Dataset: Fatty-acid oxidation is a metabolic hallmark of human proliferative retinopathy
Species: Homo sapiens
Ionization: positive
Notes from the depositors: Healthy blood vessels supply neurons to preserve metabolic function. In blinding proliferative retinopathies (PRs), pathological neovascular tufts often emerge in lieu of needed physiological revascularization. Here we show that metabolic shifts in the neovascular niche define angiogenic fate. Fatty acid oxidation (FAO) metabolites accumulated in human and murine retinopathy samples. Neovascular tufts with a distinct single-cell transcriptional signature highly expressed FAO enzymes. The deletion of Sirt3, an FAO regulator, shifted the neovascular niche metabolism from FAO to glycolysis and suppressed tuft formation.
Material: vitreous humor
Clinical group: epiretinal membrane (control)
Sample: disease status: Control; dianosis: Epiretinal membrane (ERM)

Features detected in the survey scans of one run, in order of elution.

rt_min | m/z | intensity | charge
4.67 | 192.175 | 9.9e4 | -
4.67 | 182.190 | 9.4e4 | -
4.68 | 109.028 | 7.3e5 | -
4.68 | 204.087 | 6.8e5 | 1
4.68 | 402.106 | 4.4e5 | -
4.68 | 186.076 | 2.9e5 | -
4.68 | 81.033 | 2.8e5 | -
4.68 | 246.908 | 2.2e5 | -
4.68 | 244.911 | 1.6e5 | -
4.68 | 287.141 | 1.2e5 | -
4.68 | 166.123 | 1.2e5 | -
4.68 | 420.117 | 1.2e5 | -
4.68 | 110.522 | 1.0e5 | -
4.68 | 280.191 | 8.0e4 | -
4.69 | 162.076 | 1.1e6 | -
4.69 | 190.014 | 4.2e5 | -
4.69 | 214.038 | 4.0e5 | -
4.69 | 108.011 | 4.0e5 | -
4.69 | 120.995 | 3.4e5 | -
4.69 | 226.038 | 2.9e5 | -
4.69 | 212.059 | 2.7e5 | -
4.69 | 111.044 | 2.7e5 | -
4.69 | 208.028 | 2.5e5 | -
4.69 | 167.049 | 2.5e5 | -
4.69 | 229.881 | 2.3e5 | -
4.69 | 386.146 | 2.2e5 | -
4.69 | 175.006 | 2.0e5 | -
4.69 | 318.118 | 1.9e5 | -
4.69 | 214.085 | 1.8e5 | -
4.69 | 247.108 | 1.7e5 | -
4.69 | 227.884 | 1.5e5 | -
4.69 | 213.960 | 1.2e5 | -
4.69 | 220.025 | 1.2e5 | -
4.69 | 231.878 | 1.1e5 | -
4.69 | 349.059 | 1.1e5 | -
4.69 | 248.905 | 9.9e4 | -
4.69 | 132.995 | 9.8e4 | -
4.69 | 103.039 | 8.6e4 | -
4.69 | 148.004 | 8.0e4 | -
4.70 | 169.049 | 1.0e6 | 1
